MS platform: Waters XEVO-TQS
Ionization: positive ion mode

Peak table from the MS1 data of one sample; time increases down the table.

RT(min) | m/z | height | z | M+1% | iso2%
0.73 | 161.607 | 1.9e6 | - | - | -
0.73 | 214.887 | 1.8e6 | - | - | -
0.73 | 285.133 | 1.6e6 | - | - | -
0.73 | 155.652 | 1.5e6 | - | - | -
0.73 | 193.691 | 1.2e6 | - | - | -
0.76 | 59.459 | 2.1e7 | - | - | -
0.76 | 58.947 | 2.0e7 | - | - | -
0.76 | 58.883 | 1.8e7 | - | - | -
0.76 | 58.691 | 1.5e7 | - | - | -
0.76 | 58.627 | 1.2e7 | - | - | -
0.76 | 60.932 | 7.3e6 | - | - | -
0.76 | 60.676 | 7.2e6 | - | - | -
0.76 | 179.410 | 7.1e6 | - | - | -
0.76 | 61.124 | 6.2e6 | - | - | -
0.76 | 60.612 | 6.0e6 | - | - | -
0.76 | 181.523 | 5.8e6 | - | - | -
0.76 | 158.405 | 4.3e6 | - | - | -
0.76 | 176.016 | 3.9e6 | - | - | -
0.76 | 176.336 | 3.6e6 | - | - | -
0.76 | 161.479 | 2.7e6 | - | - | -
0.76 | 161.287 | 2.5e6 | - | - | -
0.76 | 218.025 | 2.4e6 | - | - | -
0.76 | 180.115 | 2.3e6 | - | - | -
0.76 | 144.957 | 2.3e6 | - | - | -
0.76 | 87.383 | 2.3e6 | - | - | -
0.76 | 280.395 | 2.2e6 | - | - | -
0.76 | 200.479 | 2.2e6 | - | - | -
0.76 | 217.000 | 2.2e6 | - | - | -
0.76 | 182.356 | 2.2e6 | - | - | -
0.76 | 214.951 | 1.9e6 | - | - | -
0.76 | 205.025 | 1.9e6 | - | - | -
0.76 | 218.089 | 1.8e6 | - | - | -
0.76 | 174.543 | 1.8e6 | - | - | -
0.76 | 135.031 | 1.7e6 | - | - | -
0.76 | 134.774 | 1.4e6 | - | - | -
0.76 | 98.014 | 1.4e6 | - | - | -
0.80 | 59.779 | 5.6e7 | - | - | -
0.80 | 59.715 | 5.4e7 | - | - | -
0.80 | 59.651 | 4.4e7 | - | - | -
0.80 | 59.587 | 3.7e7 | - | - | -
0.80 | 60.420 | 1.8e7 | - | - | -
0.80 | 59.331 | 1.8e7 | - | - | -
0.80 | 59.075 | 1.8e7 | - | - | -
0.80 | 58.755 | 1.5e7 | - | - | -
0.80 | 61.317 | 6.0e6 | - | - | -
0.80 | 175.696 | 3.7e6 | - | - | -
0.80 | 175.952 | 3.5e6 | - | - | -
0.80 | 150.400 | 3.2e6 | - | - | -
0.80 | 197.341 | 3.1e6 | - | - | -
0.80 | 175.568 | 2.8e6 | - | - | -
0.80 | 55.873 | 2.7e6 | - | - | -
0.80 | 174.223 | 2.7e6 | - | - | -
0.80 | 118.060 | 2.7e6 | - | - | -
0.80 | 58.370 | 2.5e6 | - | - | -
0.80 | 144.701 | 2.2e6 | - | - | -
0.80 | 162.248 | 2.0e6 | - | - | -
0.80 | 180.307 | 1.9e6 | - | - | -
0.80 | 145.021 | 1.9e6 | - | - | -
0.80 | 174.095 | 1.8e6 | - | - | -
0.80 | 175.440 | 1.7e6 | - | - | -
0.80 | 217.897 | 1.6e6 | - | - | -
0.80 | 215.207 | 1.6e6 | - | - | -
0.80 | 179.602 | 1.5e6 | - | - | -
0.83 | 60.036 | 5.8e7 | - | - | -
0.83 | 59.908 | 5.5e7 | - | - | -
0.83 | 59.395 | 1.8e7 | - | - | -
0.83 | 59.203 | 1.7e7 | - | - | -
0.83 | 61.060 | 7.2e6 | - | - | -
0.83 | 60.740 | 6.9e6 | - | - | -
0.83 | 60.996 | 5.9e6 | - | - | -
0.83 | 176.144 | 3.4e6 | - | - | -
0.83 | 56.129 | 3.3e6 | - | - | -
0.83 | 189.336 | 2.5e6 | - | - | -
0.83 | 217.833 | 2.4e6 | - | - | -
0.83 | 155.972 | 2.3e6 | - | - | -
0.83 | 188.696 | 2.1e6 | - | - | -
0.83 | 337.511 | 2.1e6 | - | - | -
0.83 | 143.996 | 2.1e6 | - | - | -
0.83 | 182.292 | 2.0e6 | - | - | -
0.83 | 194.587 | 1.9e6 | - | - | -
0.83 | 144.829 | 1.7e6 | - | - | -
0.83 | 204.641 | 1.6e6 | - | - | -
0.83 | 97.950 | 1.5e6 | - | - | -
0.83 | 280.523 | 1.4e6 | - | - | -
0.83 | 196.252 | 1.3e6 | - | - | -
0.83 | 139.321 | 1.3e6 | - | - | -
0.83 | 194.075 | 1.3e6 | - | - | -
0.83 | 170.701 | 1.2e6 | - | - | -
0.83 | 73.869 | 1.2e6 | - | - | -
0.87 | 59.972 | 6.2e7 | - | - | -
0.87 | 60.100 | 5.7e7 | - | - | -
0.87 | 59.844 | 5.5e7 | - | - | -
0.87 | 60.164 | 5.2e7 | - | - | -
0.87 | 60.228 | 4.5e7 | - | - | -
0.87 | 60.292 | 4.4e7 | - | - | -
0.87 | 60.356 | 3.7e7 | - | - | -
0.87 | 59.267 | 1.9e7 | - | - | -
0.87 | 58.819 | 1.8e7 | - | - | -
0.87 | 59.011 | 1.6e7 | - | - | -
0.87 | 60.484 | 7.3e6 | - | - | -
0.87 | 60.804 | 7.1e6 | - | - | -
0.87 | 60.548 | 6.9e6 | - | - | -
0.87 | 61.253 | 5.8e6 | - | - | -
0.87 | 58.499 | 5.6e6 | - | - | -
0.87 | 199.518 | 4.7e6 | - | - | -
0.87 | 61.381 | 3.4e6 | - | - | -
0.87 | 173.775 | 2.2e6 | - | - | -
0.87 | 214.759 | 2.2e6 | - | - | -
0.87 | 56.001 | 2.1e6 | - | - | -
0.87 | 155.844 | 2.1e6 | - | - | -
0.87 | 337.447 | 2.0e6 | - | - | -
0.87 | 171.149 | 1.9e6 | - | - | -
0.87 | 144.765 | 1.5e6 | - | - | -
0.87 | 143.868 | 1.5e6 | - | - | -
0.90 | 87.191 | 2.7e6 | - | - | -
0.90 | 177.681 | 1.7e6 | - | - | -
0.90 | 160.647 | 1.7e6 | - | - | -
0.93 | 159.302 | 1.9e6 | - | - | -
0.93 | 98.078 | 1.5e6 | - | - | -
0.97 | 139.834 | 9.8e6 | - | - | -
0.97 | 139.898 | 9.5e6 | - | - | -
0.97 | 140.218 | 9.4e6 | - | - | -
0.97 | 139.706 | 8.7e6 | - | - | -
0.97 | 140.090 | 8.5e6 | - | - | -
0.97 | 139.770 | 8.2e6 | - | - | -
0.97 | 139.642 | 8.0e6 | - | - | -
0.97 | 140.282 | 7.0e6 | - | - | -
0.97 | 139.449 | 5.8e6 | - | - | -
0.97 | 158.854 | 2.6e6 | - | - | -
1.00 | 140.154 | 1.1e7 | - | - | -
1.00 | 142.587 | 2.6e6 | - | - | -
1.00 | 215.079 | 2.0e6 | - | - | -
1.04 | 139.962 | 8.4e6 | - | - | -
1.04 | 139.577 | 7.0e6 | - | - | -
1.04 | 139.513 | 6.9e6 | - | - | -
1.04 | 189.016 | 3.2e6 | - | - | -
1.04 | 155.716 | 1.8e6 | - | - | -
1.07 | 155.908 | 2.0e6 | - | - | -
1.10 | 87.255 | 2.3e6 | - | - | -
1.10 | 205.217 | 2.3e6 | - | - | -
1.14 | 60.292 | 3.9e7 | - | - | -
1.14 | 60.420 | 1.5e7 | - | - | -
1.14 | 58.563 | 1.2e7 | - | - | -
1.14 | 60.868 | 6.5e6 | - | - | -
1.14 | 60.548 | 4.9e6 | - | - | -
1.14 | 61.317 | 4.1e6 | - | - | -
1.14 | 178.193 | 3.4e6 | - | - | -
1.14 | 189.080 | 2.9e6 | - | - | -
1.14 | 177.745 | 2.5e6 | - | - | -
1.14 | 180.307 | 2.5e6 | - | - | -
1.14 | 337.575 | 2.4e6 | - | - | -
1.14 | 280.075 | 2.4e6 | - | - | -
1.14 | 86.999 | 2.3e6 | - | - | -
1.14 | 118.188 | 2.3e6 | - | - | -
1.14 | 196.508 | 2.2e6 | - | - | -
1.14 | 176.016 | 2.1e6 | - | - | -
1.14 | 177.809 | 2.0e6 | - | - | -
1.17 | 59.779 | 4.7e7 | - | - | -
1.17 | 60.356 | 3.4e7 | - | - | -
1.17 | 59.139 | 2.2e7 | - | - | -
1.17 | 59.331 | 2.2e7 | - | - | -
1.17 | 59.011 | 2.2e7 | - | - | -
1.17 | 59.075 | 2.0e7 | - | - | -
1.17 | 59.267 | 2.0e7 | - | - | -
1.17 | 58.691 | 2.0e7 | - | - | -
1.17 | 61.253 | 6.6e6 | - | - | -
1.17 | 111.079 | 6.5e6 | - | - | -
1.17 | 181.523 | 6.2e6 | - | - | -
1.17 | 143.484 | 3.9e6 | - | - | -
1.17 | 129.203 | 3.9e6 | - | - | -
1.17 | 61.381 | 3.3e6 | - | - | -
1.17 | 161.351 | 3.3e6 | - | - | -
1.17 | 129.075 | 3.3e6 | - | - | -
1.17 | 143.420 | 3.2e6 | - | - | -
1.17 | 128.755 | 2.9e6 | - | - | -
1.17 | 117.547 | 2.7e6 | - | - | -
1.17 | 55.809 | 2.6e6 | - | - | -
1.17 | 117.931 | 2.5e6 | - | - | -
1.17 | 118.316 | 2.5e6 | - | - | -
1.17 | 176.080 | 2.2e6 | - | - | -
1.17 | 158.533 | 2.2e6 | - | - | -
1.17 | 173.775 | 2.2e6 | - | - | -
1.17 | 161.415 | 1.9e6 | - | - | -
1.17 | 197.469 | 1.8e6 | - | - | -
1.17 | 176.400 | 1.8e6 | - | - | -
1.17 | 215.271 | 1.6e6 | - | - | -
1.21 | 59.203 | 2.1e7 | - | - | -
1.21 | 59.395 | 1.7e7 | - | - | -
1.21 | 59.459 | 1.6e7 | - | - | -
1.21 | 110.951 | 7.4e6 | - | - | -
1.21 | 58.499 | 7.2e6 | - | - | -
1.21 | 110.887 | 6.8e6 | - | - | -
1.21 | 111.015 | 6.6e6 | - | - | -
1.21 | 184.149 | 6.3e6 | - | - | -
1.21 | 184.085 | 6.1e6 | - | - | -
1.21 | 184.021 | 5.8e6 | - | - | -
1.21 | 60.932 | 5.7e6 | - | - | -
1.21 | 183.957 | 5.1e6 | - | - | -
1.21 | 198.686 | 4.9e6 | - | - | -
1.21 | 184.405 | 4.5e6 | - | - | -
1.21 | 183.765 | 4.2e6 | - | - | -
1.21 | 55.873 | 3.7e6 | - | - | -
1.21 | 143.356 | 3.5e6 | - | - | -
1.21 | 125.424 | 3.0e6 | - | - | -
1.21 | 110.567 | 2.9e6 | - | - | -
1.21 | 173.711 | 2.9e6 | - | - | -
1.21 | 86.871 | 2.7e6 | - | - | -
1.21 | 143.548 | 2.6e6 | - | - | -
1.21 | 143.676 | 2.6e6 | - | - | -
1.21 | 118.124 | 2.4e6 | - | - | -
1.21 | 183.573 | 2.4e6 | - | - | -
1.21 | 175.696 | 2.3e6 | - | - | -
1.21 | 279.818 | 2.3e6 | - | - | -
1.21 | 177.873 | 2.3e6 | - | - | -
1.21 | 117.867 | 2.2e6 | - | - | -
1.21 | 74.190 | 2.1e6 | - | - | -
1.21 | 184.917 | 1.4e6 | - | - | -
1.24 | 58.819 | 2.0e7 | - | - | -
1.24 | 181.395 | 1.2e7 | - | - | -
1.24 | 111.143 | 7.3e6 | - | - | -
1.24 | 127.794 | 6.6e6 | - | - | -
1.24 | 60.484 | 6.5e6 | - | - | -
1.24 | 60.612 | 6.4e6 | - | - | -
1.24 | 111.271 | 6.4e6 | - | - | -
1.24 | 110.823 | 6.2e6 | - | - | -
1.24 | 184.277 | 6.1e6 | - | - | -
1.24 | 111.335 | 6.0e6 | - | - | -
1.24 | 111.207 | 5.8e6 | - | - | -
1.24 | 199.006 | 5.8e6 | - | - | -
1.24 | 110.695 | 5.4e6 | - | - | -
1.24 | 58.434 | 5.4e6 | - | - | -
1.24 | 143.100 | 5.3e6 | - | - | -
1.24 | 111.399 | 4.9e6 | - | - | -
1.24 | 142.844 | 4.4e6 | - | - | -
1.24 | 128.819 | 4.4e6 | - | - | -
1.24 | 184.469 | 4.3e6 | - | - | -
1.24 | 184.533 | 3.9e6 | - | - | -
1.24 | 142.780 | 3.8e6 | - | - | -
1.24 | 129.331 | 3.5e6 | - | - | -
1.24 | 56.129 | 3.4e6 | - | - | -
1.24 | 184.661 | 3.3e6 | - | - | -
1.24 | 55.552 | 3.2e6 | - | - | -
1.24 | 179.602 | 3.1e6 | - | - | -
1.24 | 189.464 | 3.1e6 | - | - | -
1.24 | 58.306 | 2.8e6 | - | - | -
1.24 | 128.690 | 2.8e6 | - | - | -
1.24 | 55.616 | 2.6e6 | - | - | -
1.24 | 175.632 | 2.6e6 | - | - | -
1.24 | 129.523 | 2.6e6 | - | - | -
1.24 | 173.839 | 2.3e6 | - | - | -
1.24 | 214.823 | 2.3e6 | - | - | -
1.24 | 180.115 | 2.0e6 | - | - | -
1.24 | 161.799 | 2.0e6 | - | - | -
1.24 | 154.947 | 1.6e6 | - | - | -
1.24 | 221.739 | 1.4e6 | - | - | -
1.27 | 199.070 | 7.0e6 | - | - | -
1.27 | 110.759 | 6.8e6 | - | - | -
1.27 | 184.341 | 6.2e6 | - | - | -
1.27 | 184.213 | 5.5e6 | - | - | -
1.27 | 183.829 | 4.9e6 | - | - | -
1.27 | 149.696 | 3.0e6 | - | - | -
1.27 | 150.464 | 2.9e6 | - | - | -
1.27 | 149.952 | 2.7e6 | - | - | -
1.27 | 174.351 | 2.5e6 | - | - | -
1.27 | 198.493 | 2.5e6 | - | - | -
1.27 | 217.000 | 2.2e6 | - | - | -
1.27 | 195.035 | 2.1e6 | - | - | -
1.27 | 336.679 | 2.0e6 | - | - | -
1.27 | 195.420 | 1.8e6 | - | - | -
1.27 | 164.169 | 1.6e6 | - | - | -
1.31 | 140.090 | 9.5e6 | - | - | -
1.31 | 128.883 | 4.2e6 | - | - | -
1.31 | 143.804 | 2.0e6 | - | - | -
1.34 | 140.154 | 1.1e7 | - | - | -
1.34 | 139.898 | 1.0e7 | - | - | -
1.34 | 139.770 | 1.0e7 | - | - | -
1.34 | 139.642 | 9.3e6 | - | - | -
1.34 | 140.026 | 9.1e6 | - | - | -
1.34 | 140.218 | 8.6e6 | - | - | -
1.34 | 139.577 | 7.7e6 | - | - | -
1.34 | 140.282 | 7.6e6 | - | - | -
1.34 | 183.701 | 4.5e6 | - | - | -
1.34 | 183.637 | 3.3e6 | - | - | -
1.38 | 139.706 | 8.0e6 | - | - | -
1.38 | 86.806 | 3.1e6 | - | - | -
1.38 | 204.129 | 3.1e6 | - | - | -
1.38 | 204.449 | 3.0e6 | - | - | -
1.38 | 144.124 | 2.3e6 | - | - | -
1.38 | 171.021 | 2.2e6 | - | - | -
1.38 | 216.744 | 1.8e6 | - | - | -
1.38 | 194.971 | 1.6e6 | - | - | -
1.41 | 226.862 | 7.1e6 | - | - | -
1.41 | 187.991 | 4.8e6 | - | - | -
1.41 | 203.873 | 3.2e6 | - | - | -
1.41 | 204.193 | 2.8e6 | - | - | -
1.41 | 204.385 | 2.7e6 | - | - | -
1.41 | 203.809 | 2.3e6 | - | - | -
1.41 | 97.950 | 1.7e6 | - | - | -
1.41 | 284.685 | 1.4e6 | - | - | -
1.44 | 227.182 | 9.8e6 | - | - | -
1.44 | 227.310 | 6.6e6 | - | - | -
1.44 | 226.734 | 5.3e6 | - | - | -
1.44 | 204.257 | 4.3e6 | - | - | -
1.44 | 284.813 | 3.5e6 | - | - | -
1.44 | 204.065 | 3.5e6 | - | - | -
1.44 | 187.671 | 2.8e6 | - | - | -
1.44 | 203.745 | 2.8e6 | - | - | -
1.44 | 204.769 | 2.7e6 | - | - | -
1.44 | 215.143 | 2.1e6 | - | - | -
1.48 | 188.183 | 6.1e6 | - | - | -
1.48 | 188.119 | 5.2e6 | - | - | -
1.48 | 187.927 | 5.2e6 | - | - | -
1.48 | 188.247 | 5.1e6 | - | - | -
1.48 | 188.311 | 4.4e6 | - | - | -
1.48 | 111.463 | 4.2e6 | - | - | -
1.48 | 125.040 | 4.2e6 | - | - | -
1.48 | 187.799 | 4.1e6 | - | - | -
1.48 | 188.440 | 4.1e6 | - | - | -
1.48 | 187.863 | 3.7e6 | - | - | -
1.48 | 188.568 | 3.4e6 | - | - | -
1.48 | 187.735 | 3.4e6 | - | - | -
1.48 | 188.504 | 3.2e6 | - | - | -
1.48 | 221.995 | 3.0e6 | - | - | -
1.48 | 204.001 | 3.0e6 | - | - | -
1.48 | 188.888 | 2.4e6 | - | - | -
1.48 | 188.760 | 2.3e6 | - | - | -
1.51 | 59.908 | 3.6e7 | - | - | -
1.51 | 60.228 | 3.0e7 | - | - | -
1.51 | 58.947 | 2.9e7 | - | - | -
1.51 | 60.292 | 2.9e7 | - | - | -
1.51 | 59.267 | 2.1e7 | - | - | -
1.51 | 59.459 | 1.4e7 | - | - | -
1.51 | 173.134 | 1.1e7 | - | - | -
1.51 | 128.114 | 1.0e7 | - | - | -
1.51 | 172.942 | 1.0e7 | - | - | -
1.51 | 58.499 | 1.0e7 | - | - | -
1.51 | 173.262 | 8.8e6 | - | - | -
1.51 | 128.434 | 6.5e6 | - | - | -
1.51 | 60.868 | 5.8e6 | - | - | -
1.51 | 125.232 | 5.7e6 | - | - | -
1.51 | 60.996 | 5.3e6 | - | - | -
1.51 | 125.104 | 5.2e6 | - | - | -
1.51 | 172.686 | 4.9e6 | - | - | -
1.51 | 188.055 | 4.6e6 | - | - | -
1.51 | 127.666 | 4.1e6 | - | - | -
1.51 | 174.223 | 3.9e6 | - | - | -
1.51 | 124.912 | 3.8e6 | - | - | -
1.51 | 124.784 | 3.7e6 | - | - | -
1.51 | 129.267 | 3.4e6 | - | - | -
1.51 | 125.360 | 3.4e6 | - | - | -
1.51 | 55.616 | 3.3e6 | - | - | -
1.51 | 129.139 | 3.3e6 | - | - | -
1.51 | 124.720 | 3.2e6 | - | - | -
1.51 | 189.528 | 2.8e6 | - | - | -
1.51 | 204.577 | 2.5e6 | - | - | -
1.51 | 215.015 | 2.4e6 | - | - | -
1.51 | 205.025 | 2.4e6 | - | - | -
1.51 | 178.129 | 2.4e6 | - | - | -
1.51 | 188.696 | 2.4e6 | - | - | -
1.51 | 195.228 | 2.3e6 | - | - | -
1.51 | 221.803 | 2.3e6 | - | - | -
1.51 | 204.961 | 2.2e6 | - | - | -
1.55 | 59.844 | 3.5e7 | - | - | -
1.55 | 59.651 | 2.8e7 | - | - | -
1.55 | 60.356 | 2.3e7 | - | - | -
1.55 | 59.395 | 1.8e7 | - | - | -
1.55 | 173.391 | 1.1e7 | - | - | -
1.55 | 173.198 | 9.3e6 | - | - | -
1.55 | 173.583 | 8.6e6 | - | - | -
1.55 | 128.370 | 8.2e6 | - | - | -
1.55 | 173.519 | 7.9e6 | - | - | -
1.55 | 128.242 | 7.3e6 | - | - | -
1.55 | 172.750 | 6.9e6 | - | - | -
1.55 | 239.477 | 6.6e6 | - | - | -
1.55 | 198.942 | 6.5e6 | - | - | -
1.55 | 179.602 | 6.2e6 | - | - | -
1.55 | 239.413 | 6.1e6 | - | - | -
1.55 | 239.221 | 5.9e6 | - | - | -
1.55 | 58.434 | 5.4e6 | - | - | -
1.55 | 239.028 | 5.4e6 | - | - | -
1.55 | 239.285 | 5.4e6 | - | - | -
1.55 | 199.390 | 5.1e6 | - | - | -
1.55 | 56.001 | 5.0e6 | - | - | -
1.55 | 188.375 | 4.9e6 | - | - | -
1.55 | 239.093 | 4.9e6 | - | - | -
1.55 | 239.157 | 4.5e6 | - | - | -
1.55 | 60.548 | 4.5e6 | - | - | -
1.55 | 189.144 | 4.1e6 | - | - | -
1.55 | 124.976 | 4.0e6 | - | - | -
1.55 | 188.632 | 3.6e6 | - | - | -
1.55 | 182.164 | 3.4e6 | - | - | -
1.55 | 125.296 | 3.4e6 | - | - | -
1.55 | 178.257 | 3.3e6 | - | - | -
1.55 | 222.123 | 2.8e6 | - | - | -
1.55 | 195.164 | 2.7e6 | - | - | -
1.55 | 86.871 | 2.7e6 | - | - | -
1.55 | 221.739 | 2.5e6 | - | - | -
1.55 | 198.493 | 2.4e6 | - | - | -
1.55 | 58.306 | 2.4e6 | - | - | -
1.55 | 204.705 | 2.2e6 | - | - | -
